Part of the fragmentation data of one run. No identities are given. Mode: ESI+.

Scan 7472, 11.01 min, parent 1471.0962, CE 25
[184.073, 100] [186.076, 12] [204.086, 31] [205.090, 11] [363.288, 37] [364.259, 13] [364.295, 11] [577.519, 16] [603.533, 92] [604.537, 81]

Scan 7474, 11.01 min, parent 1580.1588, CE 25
[86.097, 4] [184.073, 100] [718.572, 2] [760.584, 3] [786.596, 2] [812.618, 3] [820.619, 4] [836.615, 3] [862.630, 3]

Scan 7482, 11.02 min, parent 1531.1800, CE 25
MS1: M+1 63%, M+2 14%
[86.097, 4] [184.073, 100] [185.076, 6] [718.573, 2] [744.588, 3] [745.592, 3] [786.599, 4] [787.603, 5] [813.618, 2] [1531.183, 3]

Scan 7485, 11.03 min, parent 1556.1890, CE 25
[86.097, 4] [184.073, 100] [744.588, 8] [812.615, 11] [1556.196, 3]

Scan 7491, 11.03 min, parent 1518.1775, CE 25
[86.097, 3] [184.073, 100] [744.588, 9] [774.599, 12] [1518.182, 3]

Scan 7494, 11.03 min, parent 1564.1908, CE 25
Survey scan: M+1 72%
[86.097, 3] [184.073, 100] [744.588, 6] [820.619, 13] [1564.204, 2]

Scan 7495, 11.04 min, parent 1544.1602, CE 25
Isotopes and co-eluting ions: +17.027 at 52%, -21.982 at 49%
[86.097, 3] [184.073, 100] [744.588, 6] [770.604, 4] [774.599, 3] [800.614, 8]

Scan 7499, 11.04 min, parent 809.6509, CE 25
[86.097, 4] [146.981, 2] [184.073, 100] [185.076, 4] [626.520, 3]

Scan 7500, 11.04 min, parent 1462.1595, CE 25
[86.097, 3] [184.073, 100] [577.518, 3] [603.533, 3] [718.573, 13] [744.588, 12] [1462.155, 4]

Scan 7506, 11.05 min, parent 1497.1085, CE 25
[184.073, 100] [185.076, 9] [363.288, 4] [364.257, 7] [389.304, 18] [390.313, 6] [603.533, 38] [604.537, 34] [744.588, 11] [745.590, 9]

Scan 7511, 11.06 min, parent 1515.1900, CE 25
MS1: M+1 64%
[86.097, 4] [184.073, 100] [185.076, 7] [744.589, 6] [745.592, 5] [770.604, 6] [771.608, 6] [1515.188, 3]

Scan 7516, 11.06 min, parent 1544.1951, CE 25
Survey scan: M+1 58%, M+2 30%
[86.097, 4] [184.073, 100] [744.588, 7] [770.604, 3] [774.599, 3] [800.614, 8] [1544.195, 3]

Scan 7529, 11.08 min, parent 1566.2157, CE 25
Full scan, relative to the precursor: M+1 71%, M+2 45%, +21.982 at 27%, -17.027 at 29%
[86.097, 4] [184.073, 100] [185.076, 4] [744.588, 5] [822.633, 10] [1566.215, 2]

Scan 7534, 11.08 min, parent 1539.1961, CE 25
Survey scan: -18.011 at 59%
[86.097, 4] [184.073, 100] [185.076, 6] [744.588, 6] [745.592, 6] [794.604, 6] [795.607, 6] [1539.188, 3]

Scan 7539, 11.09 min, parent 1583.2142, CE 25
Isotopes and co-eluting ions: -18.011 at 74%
[86.097, 4] [184.073, 100] [185.076, 7] [744.588, 3] [770.603, 3] [812.614, 3] [813.617, 3] [838.629, 3] [839.633, 3] [1583.213, 3]

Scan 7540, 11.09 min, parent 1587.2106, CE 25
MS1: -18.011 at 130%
[86.097, 4] [184.073, 100] [185.076, 6] [198.089, 2] [774.598, 5] [775.603, 5] [812.614, 5] [813.618, 5] [1587.211, 4]

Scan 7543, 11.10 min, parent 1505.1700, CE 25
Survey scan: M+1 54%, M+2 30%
[86.097, 3] [184.073, 100] [185.076, 7] [744.589, 6] [745.592, 6] [760.584, 7] [761.587, 6] [1505.169, 4]

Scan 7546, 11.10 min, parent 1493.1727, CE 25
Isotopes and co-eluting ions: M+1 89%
[86.097, 3] [184.073, 100] [185.076, 11] [186.077, 4] [718.572, 3] [746.598, 3] [747.604, 3] [774.599, 3] [775.602, 3] [1493.179, 4]

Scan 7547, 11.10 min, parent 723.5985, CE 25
[86.097, 4] [184.073, 100] [185.076, 40] [186.077, 31] [187.081, 4] [723.600, 10]

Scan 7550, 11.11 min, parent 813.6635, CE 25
[86.097, 3] [184.073, 100] [185.076, 13]

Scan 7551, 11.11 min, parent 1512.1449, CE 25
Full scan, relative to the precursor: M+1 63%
[86.097, 7] [184.073, 100] [603.533, 7] [627.533, 6] [709.508, 6] [744.588, 8] [766.571, 7] [767.574, 9] [768.582, 9] [794.604, 7]

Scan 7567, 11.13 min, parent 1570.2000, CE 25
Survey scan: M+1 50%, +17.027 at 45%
[86.097, 4] [184.073, 100] [185.076, 4] [198.089, 2] [770.604, 6] [794.604, 2] [796.606, 2] [800.614, 6] [1570.213, 3]

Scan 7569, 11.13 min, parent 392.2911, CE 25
[84.081, 2] [294.315, 78] [392.291, 100]

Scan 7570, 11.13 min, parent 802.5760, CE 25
[86.097, 3] [184.073, 100] [185.076, 24] [186.077, 9] [385.273, 4]

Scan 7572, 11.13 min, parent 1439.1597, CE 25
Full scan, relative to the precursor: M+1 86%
[86.097, 3] [184.073, 100] [185.076, 7] [718.573, 4] [719.576, 4] [720.589, 9] [721.591, 8] [1439.159, 5]

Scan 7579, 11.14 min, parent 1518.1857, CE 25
[86.097, 3] [184.073, 100] [185.076, 3] [744.589, 9] [774.599, 9] [1518.186, 4]

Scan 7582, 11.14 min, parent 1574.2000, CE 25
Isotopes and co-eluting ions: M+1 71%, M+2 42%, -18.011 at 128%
[86.097, 4] [184.073, 100] [774.599, 10] [800.614, 10] [1574.209, 3]

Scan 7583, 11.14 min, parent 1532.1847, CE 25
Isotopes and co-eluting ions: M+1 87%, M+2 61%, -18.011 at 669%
[86.097, 4] [184.073, 100] [185.076, 4] [198.088, 2] [720.588, 6] [746.603, 4] [786.598, 3] [812.615, 3] [1532.192, 4]

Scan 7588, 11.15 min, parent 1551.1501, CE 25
[86.097, 3] [184.073, 100] [185.077, 9] [186.077, 2] [385.273, 4] [774.599, 10] [775.602, 11] [776.606, 2]

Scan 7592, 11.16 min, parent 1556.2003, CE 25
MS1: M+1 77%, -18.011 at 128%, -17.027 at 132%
[86.097, 4] [184.073, 100] [198.089, 2] [744.588, 8] [770.604, 2] [786.599, 2] [812.615, 8] [1556.197, 4]

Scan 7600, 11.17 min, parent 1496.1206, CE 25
[86.097, 3] [184.073, 100] [185.076, 11] [186.077, 3] [603.534, 2] [720.589, 9] [721.592, 5] [722.595, 2] [775.602, 3]

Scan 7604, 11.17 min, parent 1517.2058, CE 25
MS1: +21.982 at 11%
[86.097, 4] [184.073, 100] [185.076, 7] [198.089, 2] [746.604, 7] [747.607, 7] [770.604, 4] [771.607, 4] [1517.205, 3]

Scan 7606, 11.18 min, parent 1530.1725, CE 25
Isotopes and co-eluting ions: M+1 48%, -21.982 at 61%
[86.097, 4] [184.073, 100] [198.089, 3] [385.272, 2] [744.589, 4] [760.584, 4] [770.604, 4] [786.598, 5] [1530.183, 4]

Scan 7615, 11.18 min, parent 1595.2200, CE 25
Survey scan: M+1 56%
[86.097, 4] [184.073, 100] [185.076, 6] [198.088, 2] [746.604, 2] [1595.233, 3]

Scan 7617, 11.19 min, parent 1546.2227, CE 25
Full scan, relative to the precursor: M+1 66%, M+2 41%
[86.097, 3] [184.073, 100] [185.077, 3] [746.604, 10] [770.604, 2] [800.615, 6] [1546.210, 3]

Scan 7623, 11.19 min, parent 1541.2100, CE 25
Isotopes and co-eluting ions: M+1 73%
[86.097, 4] [184.073, 100] [185.076, 6] [198.089, 2] [746.604, 4] [747.607, 3] [770.604, 5] [771.607, 5] [795.608, 2] [1541.206, 3]

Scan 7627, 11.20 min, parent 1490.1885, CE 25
[86.097, 3] [184.073, 100] [198.089, 2] [720.589, 3] [744.589, 7] [746.604, 13] [1490.186, 4]

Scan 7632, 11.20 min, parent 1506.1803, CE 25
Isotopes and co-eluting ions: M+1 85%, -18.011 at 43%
[86.097, 3] [184.073, 100] [198.088, 2] [746.604, 12] [760.584, 7] [1506.181, 5]

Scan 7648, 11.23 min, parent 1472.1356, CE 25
[86.097, 2] [184.073, 100] [604.538, 2] [746.604, 22]

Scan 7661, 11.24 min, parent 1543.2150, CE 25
[86.097, 5] [184.073, 100] [185.077, 7] [198.089, 3] [746.604, 4] [747.608, 3] [772.618, 3] [796.613, 3] [797.618, 3] [1543.217, 4]

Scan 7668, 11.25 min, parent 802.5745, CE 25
[86.097, 4] [184.073, 100] [185.076, 24] [186.077, 9] [385.273, 3]

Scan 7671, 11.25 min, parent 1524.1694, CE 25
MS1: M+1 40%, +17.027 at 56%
[86.097, 5] [184.073, 100] [185.076, 8] [186.077, 2] [198.089, 3] [746.604, 15] [747.607, 6] [748.614, 3]

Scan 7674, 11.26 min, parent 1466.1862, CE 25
[86.097, 3] [184.073, 100] [198.089, 2] [720.589, 11] [746.604, 11] [1466.186, 4]

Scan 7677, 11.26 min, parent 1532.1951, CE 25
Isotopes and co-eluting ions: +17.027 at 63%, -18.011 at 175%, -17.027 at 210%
[86.097, 4] [184.073, 100] [198.089, 3] [746.604, 10] [786.599, 6] [1532.198, 4]

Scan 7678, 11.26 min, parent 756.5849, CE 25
[81.070, 3] [86.097, 4] [93.070, 3] [95.086, 5] [109.101, 3] [184.073, 100] [327.288, 6] [341.304, 22] [615.533, 52] [756.593, 5]

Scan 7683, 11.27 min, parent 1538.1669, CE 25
[86.097, 19] [146.981, 15] [184.073, 100] [198.089, 9] [563.539, 9] [709.513, 31] [733.512, 13] [768.585, 37] [792.586, 23] [794.599, 9]

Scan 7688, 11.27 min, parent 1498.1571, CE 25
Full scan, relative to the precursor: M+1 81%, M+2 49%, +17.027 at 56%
[86.097, 3] [184.073, 100] [185.077, 6] [186.078, 3] [746.605, 16]

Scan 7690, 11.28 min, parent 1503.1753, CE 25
[86.097, 14] [184.073, 100] [185.077, 5] [198.089, 16] [464.348, 5] [746.605, 6] [757.589, 10] [1130.390, 8] [1130.883, 8] [1503.177, 8]

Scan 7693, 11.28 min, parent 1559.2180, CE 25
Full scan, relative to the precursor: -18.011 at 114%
[86.097, 5] [184.073, 100] [185.076, 7] [198.088, 2] [746.604, 6] [747.608, 5] [812.615, 3] [813.617, 3] [1559.212, 4]

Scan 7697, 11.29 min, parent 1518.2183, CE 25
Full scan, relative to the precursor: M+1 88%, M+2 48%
[86.097, 3] [184.073, 100] [198.089, 3] [746.604, 11] [772.619, 11] [1518.215, 5]

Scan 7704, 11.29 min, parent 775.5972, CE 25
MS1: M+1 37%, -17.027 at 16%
[86.097, 3] [184.073, 100] [185.076, 21] [186.077, 8]

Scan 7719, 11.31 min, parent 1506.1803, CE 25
[86.097, 4] [184.073, 100] [185.076, 2] [198.089, 2] [746.604, 12] [760.584, 7] [1506.181, 4]

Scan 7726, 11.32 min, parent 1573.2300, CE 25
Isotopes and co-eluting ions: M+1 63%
[86.097, 5] [184.073, 100] [185.076, 7] [198.088, 2] [746.605, 2] [772.619, 5] [773.622, 5] [800.613, 3] [801.618, 3] [1573.231, 3]

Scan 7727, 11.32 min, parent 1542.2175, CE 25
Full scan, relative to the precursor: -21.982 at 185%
[86.097, 4] [184.073, 100] [198.089, 3] [746.604, 7] [770.602, 3] [772.619, 4] [796.618, 8] [1542.217, 3]

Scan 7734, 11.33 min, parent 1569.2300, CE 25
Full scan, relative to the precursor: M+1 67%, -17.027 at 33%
[86.097, 4] [184.073, 100] [185.076, 6] [746.604, 3] [772.620, 3] [773.623, 3] [796.618, 3] [797.623, 3] [823.637, 3] [1569.231, 3]

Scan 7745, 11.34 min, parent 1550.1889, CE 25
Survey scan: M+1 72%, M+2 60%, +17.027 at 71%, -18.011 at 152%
[86.097, 7] [104.107, 2] [184.073, 100] [185.076, 6] [186.078, 2] [198.088, 4] [709.513, 3] [746.604, 7] [768.587, 4] [772.619, 11]

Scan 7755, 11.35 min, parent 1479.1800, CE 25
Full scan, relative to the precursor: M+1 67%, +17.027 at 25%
[86.097, 3] [184.073, 100] [185.076, 7] [732.587, 4] [733.591, 4] [746.604, 8] [747.607, 9] [1479.184, 5]

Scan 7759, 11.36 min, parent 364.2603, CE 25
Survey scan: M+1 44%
[266.284, 80] [364.260, 100]

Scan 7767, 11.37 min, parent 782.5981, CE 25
[86.097, 6] [146.982, 8] [184.073, 100] [355.320, 4] [577.518, 3] [599.499, 7] [641.549, 10] [723.490, 5]

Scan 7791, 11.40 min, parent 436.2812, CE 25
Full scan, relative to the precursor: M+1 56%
[99.127, 14] [149.023, 21] [155.010, 100] [182.087, 16] [239.237, 24] [282.278, 28] [301.800, 21] [393.240, 55] [404.695, 16] [436.283, 43]

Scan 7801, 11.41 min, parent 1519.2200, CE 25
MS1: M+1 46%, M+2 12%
[86.097, 3] [184.073, 100] [185.077, 7] [198.089, 2] [746.605, 6] [747.608, 6] [772.620, 6] [773.624, 6] [1519.218, 5]

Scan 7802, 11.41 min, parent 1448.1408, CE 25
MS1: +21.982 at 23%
[184.073, 100] [604.536, 3] [746.504, 4] [746.605, 18]

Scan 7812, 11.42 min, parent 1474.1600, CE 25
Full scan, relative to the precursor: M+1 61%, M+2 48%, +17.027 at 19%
[86.097, 2] [184.073, 100] [313.274, 3] [339.289, 6] [340.292, 4] [364.259, 2] [629.549, 14] [630.552, 24] [631.556, 12] [772.621, 19]

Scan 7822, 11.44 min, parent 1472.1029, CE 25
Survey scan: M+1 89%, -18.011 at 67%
[81.070, 2] [95.086, 2] [184.073, 26] [313.273, 8] [339.289, 23] [364.260, 9] [390.275, 3] [561.523, 4] [629.549, 100] [770.599, 7]

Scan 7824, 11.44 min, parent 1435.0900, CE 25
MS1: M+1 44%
[95.086, 5] [184.073, 19] [313.273, 15] [339.289, 39] [340.292, 13] [364.260, 13] [365.264, 4] [390.275, 5] [591.533, 100] [592.537, 93]

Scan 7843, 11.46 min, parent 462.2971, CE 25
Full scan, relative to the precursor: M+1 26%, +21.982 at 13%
[136.919, 11] [155.010, 88] [180.042, 18] [208.062, 11] [213.832, 34] [265.253, 46] [308.296, 35] [339.285, 12] [419.257, 33] [462.297, 100]

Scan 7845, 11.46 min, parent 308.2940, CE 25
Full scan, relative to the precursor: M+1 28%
[308.294, 100]

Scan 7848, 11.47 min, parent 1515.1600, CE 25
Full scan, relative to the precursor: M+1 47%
[86.097, 3] [184.073, 100] [185.077, 7] [812.615, 11] [813.619, 13]

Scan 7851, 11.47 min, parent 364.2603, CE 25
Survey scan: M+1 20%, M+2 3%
[266.284, 81] [364.260, 100]

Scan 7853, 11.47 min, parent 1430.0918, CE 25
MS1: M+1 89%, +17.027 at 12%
[81.070, 3] [95.086, 3] [279.268, 3] [313.273, 8] [339.289, 100] [364.260, 14] [390.276, 25] [561.523, 5] [587.539, 7] [728.558, 3]

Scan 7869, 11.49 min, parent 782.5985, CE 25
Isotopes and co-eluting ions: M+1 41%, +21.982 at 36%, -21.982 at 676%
[86.097, 4] [146.982, 3] [184.073, 100] [355.320, 9] [599.500, 2] [641.549, 19] [723.506, 3] [782.596, 8]

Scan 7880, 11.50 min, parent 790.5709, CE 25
[86.097, 4] [184.073, 100] [185.077, 22] [186.078, 9] [385.273, 11] [406.307, 4] [605.549, 6]

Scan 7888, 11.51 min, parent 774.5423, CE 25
[86.097, 3] [184.073, 100] [185.077, 13] [186.077, 5] [731.497, 3]

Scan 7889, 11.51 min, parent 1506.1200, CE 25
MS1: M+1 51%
[184.073, 100] [185.077, 4] [339.289, 20] [361.273, 15] [362.276, 9] [387.288, 26] [390.276, 7] [392.292, 16] [393.295, 5] [746.605, 6]

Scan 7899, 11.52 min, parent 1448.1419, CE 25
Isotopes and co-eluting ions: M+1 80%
[184.073, 100] [339.289, 3] [603.533, 3] [604.537, 4] [605.540, 2] [746.619, 19]

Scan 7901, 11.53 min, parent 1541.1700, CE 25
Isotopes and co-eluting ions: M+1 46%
[86.097, 3] [184.073, 100] [185.077, 6] [788.614, 6] [789.618, 7]

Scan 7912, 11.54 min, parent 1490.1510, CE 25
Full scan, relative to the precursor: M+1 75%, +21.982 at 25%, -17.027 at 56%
[86.097, 2] [184.073, 100] [762.600, 4] [788.615, 18]

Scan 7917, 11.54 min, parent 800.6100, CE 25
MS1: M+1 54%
[86.097, 3] [184.073, 100] [800.618, 6]

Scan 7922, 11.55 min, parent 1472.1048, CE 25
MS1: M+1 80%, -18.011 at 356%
[95.086, 4] [184.073, 59] [204.087, 6] [339.289, 33] [341.304, 13] [364.260, 9] [603.534, 15] [629.549, 100] [744.587, 4] [770.600, 10]

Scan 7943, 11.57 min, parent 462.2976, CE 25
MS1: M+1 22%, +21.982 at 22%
[155.010, 100] [218.880, 10] [232.197, 11] [242.073, 10] [250.793, 10] [265.252, 51] [308.294, 40] [419.254, 23] [419.994, 25] [462.295, 89]

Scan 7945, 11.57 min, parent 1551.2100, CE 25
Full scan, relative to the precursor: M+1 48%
[86.097, 4] [184.073, 100] [185.076, 7] [762.600, 7] [763.603, 6] [788.614, 6] [789.618, 6] [1551.211, 5]

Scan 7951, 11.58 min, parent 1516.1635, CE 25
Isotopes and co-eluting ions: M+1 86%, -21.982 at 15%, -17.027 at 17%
[86.097, 2] [184.073, 100] [788.615, 20]

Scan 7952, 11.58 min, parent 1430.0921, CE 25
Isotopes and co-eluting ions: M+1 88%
[81.070, 3] [95.086, 3] [311.258, 7] [313.273, 5] [339.289, 100] [364.260, 14] [390.276, 23] [392.292, 3] [561.523, 6] [587.539, 8]

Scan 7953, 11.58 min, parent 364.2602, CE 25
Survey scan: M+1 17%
[266.284, 84] [364.260, 100]

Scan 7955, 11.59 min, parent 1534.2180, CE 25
[86.097, 4] [184.073, 100] [185.076, 2] [746.605, 10] [772.622, 2] [788.615, 6] [1534.210, 4]

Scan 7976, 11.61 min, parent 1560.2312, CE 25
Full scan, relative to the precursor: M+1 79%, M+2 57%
[86.097, 4] [184.073, 100] [185.077, 2] [198.089, 2] [746.604, 2] [772.621, 9] [788.615, 5] [1560.222, 4]

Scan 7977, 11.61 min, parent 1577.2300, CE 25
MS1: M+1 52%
[86.097, 4] [184.073, 100] [185.077, 6] [198.089, 2] [788.615, 13] [789.618, 13] [1577.226, 5]

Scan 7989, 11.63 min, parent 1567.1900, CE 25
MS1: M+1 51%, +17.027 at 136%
[86.097, 9] [146.981, 4] [184.073, 100] [185.077, 7] [198.088, 5] [504.344, 4] [748.564, 3] [788.615, 8] [789.617, 7] [810.598, 4]

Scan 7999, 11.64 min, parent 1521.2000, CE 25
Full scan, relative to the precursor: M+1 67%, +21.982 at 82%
[86.097, 3] [184.073, 100] [185.076, 6] [732.587, 3] [733.590, 3] [762.599, 3] [788.614, 4] [789.617, 4] [1521.200, 4]

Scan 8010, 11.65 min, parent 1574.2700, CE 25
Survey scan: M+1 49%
[86.097, 4] [184.073, 100] [185.076, 6] [788.614, 4] [789.617, 3] [814.631, 2]

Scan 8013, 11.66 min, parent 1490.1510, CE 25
[86.097, 2] [184.073, 100] [788.614, 23]

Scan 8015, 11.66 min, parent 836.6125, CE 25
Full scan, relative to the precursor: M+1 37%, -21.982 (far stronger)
[86.097, 29] [95.086, 3] [146.981, 89] [184.073, 100] [185.077, 2] [467.253, 4] [631.565, 30] [653.546, 90] [777.538, 55] [836.613, 73]

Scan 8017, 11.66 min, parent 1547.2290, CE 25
[86.097, 3] [184.073, 100] [185.076, 3] [758.604, 3] [759.618, 4] [788.614, 8] [789.618, 3] [1547.223, 3]

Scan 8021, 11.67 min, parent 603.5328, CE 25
[81.070, 14] [83.086, 12] [95.086, 21] [97.101, 12] [109.101, 12] [121.101, 12] [135.117, 10] [264.268, 10] [265.246, 11] [603.531, 100]

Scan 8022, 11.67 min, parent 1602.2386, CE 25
[86.097, 4] [184.073, 100] [198.089, 2] [788.614, 12] [814.630, 12] [1602.238, 4]

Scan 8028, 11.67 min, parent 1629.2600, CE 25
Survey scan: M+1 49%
[86.097, 4] [184.073, 100] [185.076, 6] [198.089, 2] [814.630, 12] [815.633, 12] [1629.257, 4]

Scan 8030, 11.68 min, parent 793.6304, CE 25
[86.097, 6] [184.073, 100] [185.077, 29] [186.077, 34] [187.081, 11] [188.082, 3] [415.319, 5] [416.323, 7] [652.541, 3] [793.639, 10]

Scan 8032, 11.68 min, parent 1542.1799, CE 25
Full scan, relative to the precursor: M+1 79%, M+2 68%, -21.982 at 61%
[86.097, 3] [184.073, 100] [185.077, 2] [788.615, 11] [789.617, 2] [810.597, 3] [814.629, 12]

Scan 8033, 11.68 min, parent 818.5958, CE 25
[86.097, 5] [125.000, 2] [184.073, 100] [185.076, 29] [186.077, 28] [187.081, 6] [633.580, 22] [759.525, 2]

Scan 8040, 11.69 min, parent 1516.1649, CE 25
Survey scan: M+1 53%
[86.097, 2] [184.073, 100] [788.614, 19] [814.631, 3]

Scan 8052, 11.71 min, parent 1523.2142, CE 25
[86.097, 3] [184.073, 100] [185.077, 7] [198.089, 2] [734.604, 7] [735.607, 7] [788.614, 4] [789.618, 5] [1523.213, 5]

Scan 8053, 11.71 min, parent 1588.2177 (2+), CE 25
[86.097, 10] [184.073, 100] [185.077, 9] [198.089, 14] [504.344, 17] [506.359, 6] [788.615, 7] [810.592, 6] [1194.401, 6] [1588.218, 24]

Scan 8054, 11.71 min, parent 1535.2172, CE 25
[86.097, 3] [184.073, 100] [185.076, 7] [198.089, 2] [746.604, 8] [747.607, 7] [788.614, 4] [789.617, 5] [1535.213, 4]

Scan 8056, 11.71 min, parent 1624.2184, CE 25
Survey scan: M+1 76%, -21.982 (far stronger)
[86.097, 41] [146.981, 77] [184.073, 97] [605.549, 16] [627.531, 50] [653.547, 56] [751.523, 44] [777.538, 44] [810.596, 100] [836.612, 99]

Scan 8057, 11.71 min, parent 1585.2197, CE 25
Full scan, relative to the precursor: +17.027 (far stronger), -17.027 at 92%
[86.097, 4] [184.073, 100] [185.077, 6] [198.089, 2] [788.614, 7] [789.618, 6] [796.620, 4] [797.624, 5] [1585.237, 3]

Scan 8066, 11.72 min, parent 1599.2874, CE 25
[86.097, 6] [146.981, 5] [184.073, 100] [627.531, 4] [628.534, 3] [751.524, 3] [752.527, 3] [788.614, 8] [810.596, 7] [811.595, 7]

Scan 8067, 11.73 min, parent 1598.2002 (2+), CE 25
[86.097, 11] [146.981, 17] [184.073, 26] [198.089, 5] [605.549, 8] [627.531, 34] [751.523, 37] [802.630, 4] [810.596, 100] [1598.209, 17]

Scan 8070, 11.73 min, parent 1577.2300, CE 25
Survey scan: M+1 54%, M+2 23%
[86.097, 4] [184.073, 100] [185.076, 6] [198.089, 2] [788.615, 13] [789.618, 13] [1577.226, 5]

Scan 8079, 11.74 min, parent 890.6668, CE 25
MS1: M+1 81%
[86.097, 4] [184.073, 100] [890.667, 6]

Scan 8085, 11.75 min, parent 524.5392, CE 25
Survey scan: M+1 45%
[86.097, 3] [97.101, 4] [104.107, 43] [184.073, 58] [256.263, 29] [268.299, 100] [286.310, 19] [506.360, 8] [506.529, 57] [524.541, 22]

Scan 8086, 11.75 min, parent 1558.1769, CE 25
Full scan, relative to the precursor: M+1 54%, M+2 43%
[86.097, 3] [184.073, 100] [770.604, 2] [788.615, 19]

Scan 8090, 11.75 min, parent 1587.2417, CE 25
[86.097, 8] [184.073, 100] [185.076, 7] [198.089, 6] [504.344, 7] [506.359, 3] [788.614, 3] [798.635, 4] [799.638, 4] [1587.219, 4]

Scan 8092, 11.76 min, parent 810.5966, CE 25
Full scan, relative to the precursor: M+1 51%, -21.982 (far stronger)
[86.097, 31] [95.086, 2] [146.981, 100] [184.073, 20] [467.254, 4] [605.549, 34] [627.531, 92] [751.523, 67] [810.596, 78]

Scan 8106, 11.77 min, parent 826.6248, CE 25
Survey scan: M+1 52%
[86.097, 8] [162.955, 13] [184.073, 100] [767.497, 13]

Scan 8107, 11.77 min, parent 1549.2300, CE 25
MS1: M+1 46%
[86.097, 4] [184.073, 100] [185.076, 7] [198.089, 2] [760.612, 5] [761.616, 5] [788.614, 4] [789.618, 5] [1549.219, 5]

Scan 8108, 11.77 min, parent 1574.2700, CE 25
[86.097, 4] [184.073, 100] [185.076, 5] [760.612, 2] [786.643, 2] [788.615, 5] [789.618, 3] [814.630, 2]

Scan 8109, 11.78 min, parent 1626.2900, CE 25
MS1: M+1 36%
[86.097, 6] [146.981, 5] [184.073, 100] [185.076, 5] [811.598, 3] [814.631, 4] [815.635, 4] [837.616, 3] [838.623, 3] [1626.270, 3]

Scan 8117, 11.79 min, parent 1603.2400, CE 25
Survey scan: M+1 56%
[86.097, 4] [184.073, 100] [185.076, 7] [198.088, 2] [788.614, 7] [789.618, 6] [814.630, 6] [815.633, 6] [1603.242, 4]

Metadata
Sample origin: Homo sapiens
Mass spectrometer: ABI Sciex 6600 TripleTOF
Study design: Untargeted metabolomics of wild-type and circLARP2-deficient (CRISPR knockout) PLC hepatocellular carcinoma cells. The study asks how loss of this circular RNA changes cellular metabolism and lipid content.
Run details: strain: PLC/PRF/5 (PLC) hepatocellular carcinoma cell line; genotype: wild type; material: Cultured cells; chromatography: HILIC; ACQUITY UPLC BEH Amide (100 x 2.1mm,1.7um)
Data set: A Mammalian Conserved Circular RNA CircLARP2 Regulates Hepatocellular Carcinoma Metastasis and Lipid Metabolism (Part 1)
